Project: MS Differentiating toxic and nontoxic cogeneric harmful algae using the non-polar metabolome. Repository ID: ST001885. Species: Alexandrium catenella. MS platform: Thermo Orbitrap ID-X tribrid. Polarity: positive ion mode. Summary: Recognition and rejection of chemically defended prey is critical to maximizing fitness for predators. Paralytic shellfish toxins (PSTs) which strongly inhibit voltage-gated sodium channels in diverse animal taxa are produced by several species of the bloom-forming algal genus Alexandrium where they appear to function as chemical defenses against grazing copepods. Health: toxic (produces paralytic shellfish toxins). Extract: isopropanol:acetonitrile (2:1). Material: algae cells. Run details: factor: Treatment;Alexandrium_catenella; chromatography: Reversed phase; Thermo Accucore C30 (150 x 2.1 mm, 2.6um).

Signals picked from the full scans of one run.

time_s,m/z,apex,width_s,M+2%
398,764.574,8.8e5,9,-
398,1194.785,4.2e6,3,26
398,971.695,2.1e6,3,21
398,1199.740,4.3e5,3,-
399,997.710,1.4e6,3,28
399,918.682,5.8e5,5,-
399,803.595,4.5e5,4,-
399,798.640,4.2e6,6,18
399,1020.786,2.7e6,3,26
399,1242.860,1.2e6,4,44
399,822.682,9.3e5,4,-
399,906.719,9.1e5,15,-
399,1386.848,8.4e5,3,-
399,1582.138,8.1e5,3,54
399,1369.821,7.9e5,4,40
399,862.656,5.2e5,3,-
399,863.659,5.1e5,3,-
399,932.792,5.1e5,4,-
399,914.687,4.9e5,4,-
399,1020.770,4.6e5,3,-
399,878.687,4.5e5,6,-
400,946.713,3.2e6,17,-
400,1000.760,2.0e6,9,22
400,930.718,1.6e6,17,-
400,1148.870,1.6e6,3,29
400,862.713,1.0e6,3,-
400,1188.850,8.2e5,4,28
400,932.732,8.1e5,3,-
400,1048.818,6.4e5,4,-
400,998.744,5.7e5,10,-
400,1121.691,4.5e5,4,-
400,1092.771,4.2e5,4,-
400,1599.084,3.5e6,4,51
400,920.698,2.0e6,4,-
400,904.703,1.4e6,4,-
400,1099.709,1.2e6,4,33
400,1144.802,8.6e5,4,-
400,338.342,4.4e5,13,-
401,814.620,4.0e6,2,-
401,956.734,3.7e6,6,18
401,772.572,2.9e6,2,-
401,786.588,2.0e6,3,-
401,858.661,1.7e6,3,15
401,740.640,1.2e6,3,-
401,1120.769,1.1e6,5,25
401,914.723,8.8e5,2,-
401,984.765,6.1e5,4,-
401,765.578,4.6e5,16,-
401,873.701,1.8e6,8,-
401,371.316,1.5e6,8,-
401,900.708,1.5e6,3,-
401,928.703,1.3e6,5,-
401,933.672,1.2e6,3,-
401,842.630,1.0e6,3,-
401,835.585,7.3e5,3,-
401,1796.291,5.3e5,2,-
401,998.781,5.3e5,4,-
401,1024.760,4.6e5,10,-
401,960.750,4.4e5,4,-
402,911.617,3.3e6,3,21
402,906.260,3.2e6,3,50
402,990.755,3.0e6,3,-
402,954.718,2.2e6,7,-
402,766.656,1.7e6,4,19
402,931.722,1.1e6,13,-
402,852.729,1.0e6,3,-
402,894.661,6.2e5,3,-
402,877.653,5.8e5,6,-
402,962.723,5.4e5,3,-
402,994.723,5.2e5,3,-
402,751.562,5.1e5,13,-
402,1186.943,4.6e5,5,-
402,1025.799,4.3e5,7,-
403,903.691,7.2e5,6,-
403,1190.917,3.4e6,3,42
403,806.630,1.9e6,3,-
403,782.645,1.7e6,5,14
403,1027.779,1.3e6,4,-
403,788.640,7.6e5,4,-
403,1155.861,4.3e5,3,-
404,1138.834,2.0e6,4,30
404,694.719,1.7e6,4,-
404,1289.864,1.2e6,4,33
404,904.703,9.0e5,12,-
404,1801.356,5.9e5,2,109
404,1824.451,4.5e5,2,-
404,934.711,4.7e6,3,21
404,593.598,3.7e6,4,-
404,1787.418,2.8e6,3,64
404,1761.402,1.7e6,3,82
404,1407.005,1.2e6,4,48
404,1272.838,1.0e6,3,19
405,872.698,3.1e6,8,-
405,680.703,2.3e6,4,-
405,920.755,2.3e6,3,-
405,856.645,2.1e6,3,11
405,1118.787,1.9e6,3,29
405,871.664,1.4e6,3,-
405,1238.865,1.2e6,3,37
405,926.744,9.9e5,4,-
405,877.675,9.1e5,3,-
405,930.660,9.0e5,4,-
405,1098.854,6.3e5,3,-
405,895.735,5.6e5,5,-
405,919.739,5.0e5,4,-
405,638.656,4.2e5,6,-
405,950.802,4.6e6,4,27
405,887.616,3.4e6,4,15
405,897.679,2.3e6,3,17
405,812.698,1.7e6,3,-
405,695.722,1.2e6,4,-
405,846.682,1.1e6,4,-
405,876.672,9.4e5,7,-
405,948.786,8.8e5,3,-
405,982.749,7.2e5,4,-
405,1022.754,6.9e5,2,-
405,818.630,6.6e5,6,-
405,1255.892,6.5e5,3,-
405,900.672,6.5e5,3,-
405,872.734,6.3e5,5,-
405,654.567,6.0e5,3,-
405,1405.074,5.9e5,3,-
405,899.717,5.5e5,15,-
405,1001.541,5.4e5,3,-
405,824.697,5.2e5,4,-
406,802.656,1.5e6,4,-
406,1385.047,1.1e6,4,44
406,942.739,8.4e5,17,-
406,1004.791,6.1e5,7,-
406,1024.796,5.4e5,2,-
406,934.770,5.1e5,3,-
406,1044.823,4.8e5,5,-
406,841.675,4.3e5,4,-
406,966.754,4.4e6,3,-
406,906.740,2.7e6,4,-
406,1332.913,1.6e6,4,34
406,857.706,1.3e6,7,-
406,1827.372,5.9e5,2,-
407,1797.304,1.7e6,3,85
407,714.603,1.6e6,4,-
407,880.724,1.2e6,3,-
407,1216.932,9.7e5,5,-
407,975.727,8.6e5,6,-
407,884.732,5.6e5,6,-
407,804.672,5.2e5,4,-
407,372.319,4.3e5,19,-
408,854.687,2.0e6,5,-
408,876.729,1.8e6,3,-
408,978.754,1.6e6,5,-
408,976.751,1.2e6,3,-
408,953.605,9.9e5,4,-
408,1823.319,9.8e5,2,-
408,992.770,9.8e5,4,-
408,973.703,6.5e5,3,-
408,847.293,5.8e5,2,-
408,979.700,5.3e5,7,-
408,458.421,5.1e5,8,-
408,1850.915,5.0e5,6,-
408,959.687,4.3e6,4,17
408,988.739,4.2e6,4,-
408,920.677,2.5e6,4,-
408,1852.274,1.5e6,4,78
408,944.754,1.3e6,4,-
408,875.716,1.2e6,9,-
408,740.640,8.7e5,3,-
408,1014.833,5.8e5,4,-
408,989.821,5.0e5,8,-
408,958.692,4.8e5,7,-
409,914.745,2.1e6,2,-
409,508.545,1.5e6,3,-
409,954.775,1.2e6,4,-
409,898.714,1.2e6,7,-
409,173.448,1.1e6,7,-
409,968.756,1.0e6,10,-
409,766.656,9.1e5,4,-
409,647.459,8.5e5,4,-
409,924.766,7.7e5,6,-
409,987.769,7.0e5,11,-
409,860.633,6.6e5,4,-
409,1014.776,5.0e5,3,-
409,478.389,3.6e6,23,-
409,854.744,2.6e6,3,-
409,856.703,2.2e6,7,-
409,924.729,1.8e6,7,-
409,996.823,1.5e6,3,-
409,890.745,1.4e6,2,-
409,919.744,1.2e6,6,-
409,780.650,7.2e5,2,-
409,848.698,7.2e5,6,-
409,830.688,6.8e5,9,-
409,964.760,6.6e5,5,-
409,806.630,6.4e5,2,-
409,885.718,6.3e5,4,-
409,917.579,5.7e5,3,-
409,902.739,5.6e5,6,-
409,948.786,5.6e5,3,-
409,880.703,5.1e5,3,-
409,1029.790,5.0e5,9,-
409,1021.826,4.8e5,4,-
409,1010.838,4.6e5,3,-
409,1006.807,4.3e5,3,-
410,974.744,3.9e6,8,-
410,958.749,2.2e6,9,-
410,1285.016,1.7e6,3,38
410,1078.865,1.5e6,4,-
410,931.700,1.4e6,4,-
410,1008.765,1.3e6,3,-
410,1149.758,1.1e6,3,-
410,894.740,1.1e6,2,-
410,882.718,1.1e6,6,-
410,988.818,9.1e5,6,-
410,1387.084,8.0e5,2,-
410,970.771,8.0e5,3,-
410,1078.844,4.3e5,2,-
410,1044.771,4.1e6,4,26
410,614.572,3.4e6,3,-
410,1064.849,2.0e6,7,26
410,861.134,8.6e5,3,-
410,1104.880,7.6e5,4,-
410,1002.833,6.5e5,5,-
410,1627.115,6.5e5,4,-
411,537.572,3.8e6,3,-
411,994.771,3.8e6,7,25
411,1007.289,1.6e6,3,57
411,619.527,1.6e6,3,-
411,1216.065,1.2e6,2,-
411,1090.865,1.2e6,4,-
411,1070.838,1.1e6,5,38
411,955.700,7.6e5,4,-
411,1096.854,6.7e5,2,-
411,579.535,6.7e5,3,-
411,918.776,5.4e5,5,-
411,1176.901,3.3e6,4,30
411,954.755,2.9e6,3,20
411,1005.716,2.5e6,3,25
411,624.677,2.4e6,3,-
411,968.770,1.6e6,3,-
411,638.692,1.6e6,3,-
411,860.698,1.6e6,3,-
411,796.703,1.5e6,3,-
411,935.753,1.2e6,2,-
411,889.632,1.2e6,2,-
411,1031.731,1.0e6,3,-
411,834.682,1.0e6,2,-
411,1084.854,9.9e5,3,-
411,930.777,9.7e5,3,-
411,838.713,9.6e5,4,-
411,897.680,9.2e5,3,-
411,896.677,9.0e5,4,-
411,640.588,8.5e5,3,-
411,913.712,7.5e5,3,-
411,764.640,6.3e5,4,-
411,1173.931,4.7e5,3,-
411,1020.823,4.5e5,6,-
411,1218.366,4.3e5,3,-
411,1203.920,4.2e5,2,-
412,910.750,2.0e6,4,-
412,870.661,1.5e6,5,-
412,1196.834,1.1e6,3,-
412,1214.974,9.3e5,4,44
412,770.687,7.2e5,3,-
412,944.791,6.7e5,4,-
412,890.688,5.9e5,8,-
412,898.750,5.6e5,5,-
412,828.672,1.6e6,5,-
412,874.713,1.6e6,7,-
412,1852.353,1.2e6,3,-
412,1147.821,1.2e6,3,-
412,978.775,5.6e5,3,-
412,680.480,4.7e5,12,-
413,850.713,3.3e6,3,-
413,990.755,1.2e6,3,-
413,1613.099,1.2e6,4,34
413,922.692,1.1e6,3,53
413,946.692,1.1e6,3,-
413,961.769,8.6e5,5,-
413,816.672,6.9e5,4,-
413,844.645,6.5e5,3,-
413,938.781,6.5e5,4,-
413,905.764,5.4e5,6,-
413,656.583,4.2e5,3,-
414,876.729,4.4e6,4,14
414,1749.303,3.2e6,3,82
414,888.708,2.5e6,4,-
414,842.687,1.8e6,4,17
414,173.449,1.3e6,4,-
414,820.646,1.2e6,3,-
414,831.669,1.1e6,4,-
414,874.692,1.0e6,4,25
414,541.425,9.4e5,3,-
414,873.672,8.9e5,3,-
414,1754.258,7.4e5,3,-
414,1062.797,5.8e5,3,-
414,946.807,5.6e5,3,-
414,1652.212,2.4e6,3,90
414,928.739,1.6e6,3,-
414,1096.802,8.4e5,5,-
414,929.759,7.9e5,8,-
414,896.792,7.7e5,3,-
414,1673.271,6.5e5,2,-
415,890.745,1.4e6,3,-
415,960.823,9.7e5,4,-
415,942.754,9.5e5,3,-
415,853.574,8.3e5,4,-
415,992.828,7.8e5,4,-
415,1371.032,7.8e5,4,36
415,1183.892,7.0e5,3,-
415,954.718,6.2e5,4,-
415,962.766,5.5e5,3,-
415,868.703,5.2e5,4,-
415,905.588,5.0e5,3,-
415,881.684,5.0e5,4,-
415,1166.865,2.9e6,3,22
415,1010.781,2.7e6,8,21
415,978.812,1.6e6,3,-
415,1173.910,1.5e6,3,-
415,934.750,1.3e6,3,-
415,932.734,1.2e6,7,-
415,1172.906,1.1e6,4,-
415,1413.079,1.0e6,4,39
415,886.693,7.9e5,2,-
415,808.645,7.7e5,5,-
415,1052.791,7.5e5,8,-
415,928.797,5.8e5,4,-
415,855.668,5.7e5,4,-
416,871.574,4.2e6,3,21
416,834.718,9.4e5,3,-
416,989.721,8.3e5,5,-
416,913.689,7.8e5,3,-
416,863.616,7.0e5,4,-
416,1016.740,4.8e5,3,-
416,1192.881,4.2e6,3,34
416,905.684,2.0e6,6,21
416,780.629,1.3e6,6,-
416,980.770,6.7e5,3,-
416,916.651,6.5e5,2,-
416,1178.916,6.0e5,3,-
416,1478.091,5.9e5,3,-
416,1203.920,4.3e5,2,-
417,889.632,2.6e6,4,-
417,932.704,1.8e6,6,-
417,860.734,1.4e6,4,-
417,996.823,1.3e6,7,-
417,553.441,7.0e5,5,-
417,915.648,5.8e5,3,-
417,1214.863,5.6e5,4,-
417,954.755,4.4e6,3,18
417,968.770,3.1e6,4,-
417,794.687,1.6e6,4,-
417,796.645,1.1e6,6,-
417,1209.908,9.2e5,4,-
417,810.719,9.2e5,4,-
417,1052.828,8.3e5,6,-
417,970.807,8.2e5,6,-
417,768.672,7.3e5,3,-
417,1116.880,6.0e5,3,-
417,984.823,5.4e5,7,-
417,1066.843,5.3e5,6,-
417,994.786,4.9e5,7,-
417,973.711,4.5e5,3,-
417,799.643,4.3e5,3,-
418,965.663,4.0e6,4,24
418,1044.802,3.8e6,3,-
418,988.739,3.3e6,4,-
418,982.749,3.2e6,6,-
418,1008.765,1.3e6,6,-
418,1010.838,1.1e6,6,-
418,948.708,1.0e6,3,34
418,1365.090,5.6e5,4,-
418,1047.807,5.2e5,4,-
418,1904.384,4.4e5,2,-
419,946.771,4.0e6,3,-
419,1081.308,3.1e6,4,67
419,931.700,3.1e6,6,-
419,1313.048,2.2e6,3,44
419,899.695,1.3e6,8,-
419,840.729,1.3e6,4,-
419,997.826,9.0e5,8,-
419,1777.333,7.9e5,3,65
419,1415.116,7.4e5,3,-
419,896.677,4.4e5,4,-
419,1218.948,3.2e6,4,50
419,948.786,2.6e6,4,17
419,885.737,2.5e6,8,-
419,925.711,2.4e6,4,21
419,1016.849,2.3e6,4,-
419,1030.865,1.3e6,4,31
419,976.818,1.0e6,4,-
419,923.765,8.8e5,4,-
419,1651.287,8.5e5,3,58
419,1271.001,7.2e5,4,-
419,1096.324,7.2e5,3,54
419,1095.324,5.9e5,3,-
419,1783.294,5.7e5,2,-
419,930.755,5.5e5,4,-
419,1003.779,5.4e5,7,-
419,1028.791,5.4e5,12,-
419,855.590,5.2e5,3,-
419,1067.847,5.1e5,9,-
419,1107.323,4.5e5,2,-
